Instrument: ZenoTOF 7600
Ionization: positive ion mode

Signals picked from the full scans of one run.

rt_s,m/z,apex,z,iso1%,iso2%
270,710.998,2.4e4,-,-,-
270,718.619,2.3e4,-,-,-
270,828.831,2.2e4,-,-,-
270,887.116,2.2e4,-,-,-
270,897.002,2.2e4,-,-,-
270,994.397,2.1e4,-,-,-
270,754.249,2.1e4,2,72,-
270,1160.459,2.0e4,-,-,-
270,942.500,2.0e4,-,-,-
270,793.842,2.0e4,-,-,-
270,896.944,1.9e4,-,-,-
270,897.062,1.9e4,-,-,-
270,1077.711,1.9e4,-,-,-
270,896.884,1.9e4,-,-,-
270,952.816,1.8e4,-,-,-
270,718.475,1.8e4,-,-,-
270,1371.269,1.7e4,-,-,-
270,847.113,1.7e4,-,-,-
270,847.282,1.7e4,-,-,-
270,794.421,1.7e4,-,-,-
270,718.666,1.6e4,-,-,-
270,1005.266,1.6e4,-,-,-
270,932.307,1.6e4,-,-,-
270,847.056,1.6e4,-,-,-
270,952.877,1.6e4,-,-,-
270,1371.360,1.6e4,-,-,-
270,785.262,1.4e4,-,-,-
270,897.122,1.3e4,-,-,-
270,856.227,1.3e4,-,-,-
270,943.316,1.3e4,-,-,-
270,963.193,1.3e4,-,-,-
270,887.825,1.2e4,-,-,-
270,802.737,1.2e4,-,-,-
270,1370.541,1.2e4,-,-,-
270,1160.535,1.2e4,-,-,-
270,837.832,1.2e4,-,-,-
270,962.943,1.2e4,-,-,-
270,887.058,1.2e4,-,-,-
270,906.477,1.1e4,-,-,-
270,1524.000,1.1e4,-,-,-
270,1088.856,1.1e4,-,-,-
270,1524.100,1.1e4,-,-,-
270,1523.900,1.1e4,-,-,-
270,1148.148,1.1e4,-,-,-
270,906.537,1.1e4,-,-,-
270,811.108,1.1e4,-,-,-
270,811.163,1.1e4,-,-,-
270,953.128,1.0e4,-,-,-
270,802.581,1.0e4,-,-,-
270,963.068,1.0e4,-,-,-
270,1016.403,1.0e4,-,-,-
270,856.062,9.6e3,-,-,-
270,1270.164,9.5e3,-,-,-
270,746.698,9.4e3,-,-,-
270,963.006,9.2e3,-,-,-
270,1027.207,9.2e3,-,-,-
270,1088.929,9.1e3,-,-,-
270,811.059,9.1e3,-,-,-
270,856.116,9.0e3,-,-,-
270,906.357,8.7e3,-,-,-
270,963.130,8.5e3,-,-,-
270,1160.691,8.3e3,-,-,-
270,1016.603,8.2e3,-,-,-
270,952.751,8.0e3,-,-,-
270,1016.335,7.9e3,-,-,-
270,963.257,7.5e3,-,-,-
270,1693.114,7.4e3,3,154,-
270,847.003,7.3e3,3,178,-
270,847.390,7.2e3,-,-,-
270,1172.541,7.2e3,-,-,-
270,1016.669,7.1e3,-,-,-
270,718.382,7.1e3,3,162,-
270,711.094,7.0e3,-,-,-
270,1863.988,6.9e3,2,147,-
270,802.845,6.7e3,-,-,-
270,828.220,6.7e3,-,-,-
270,1711.340,6.4e3,-,-,-
270,1693.220,6.3e3,-,-,-
270,856.337,6.0e3,-,-,-
270,811.269,5.9e3,-,-,-
270,1089.073,5.8e3,-,-,-
270,1172.773,5.6e3,-,-,-
270,784.625,5.6e3,-,-,-
270,952.688,5.5e3,2,145,-
270,1711.451,5.3e3,-,-,-
270,1693.002,5.2e3,-,-,-
270,1540.108,5.1e3,-,-,-
270,1693.666,4.7e3,-,-,-
271,877.877,1.6e5,-,-,-
271,829.162,1.5e5,1,4,-
271,877.818,1.4e5,-,-,-
271,785.522,1.4e5,-,-,-
271,932.745,1.4e5,-,-,-
271,877.936,1.3e5,-,-,-
271,877.759,1.3e5,-,-,-
271,829.051,1.3e5,-,-,-
271,932.620,1.3e5,-,-,-
271,829.217,1.3e5,-,-,-
271,932.682,1.2e5,-,-,-
271,785.574,1.2e5,-,-,-
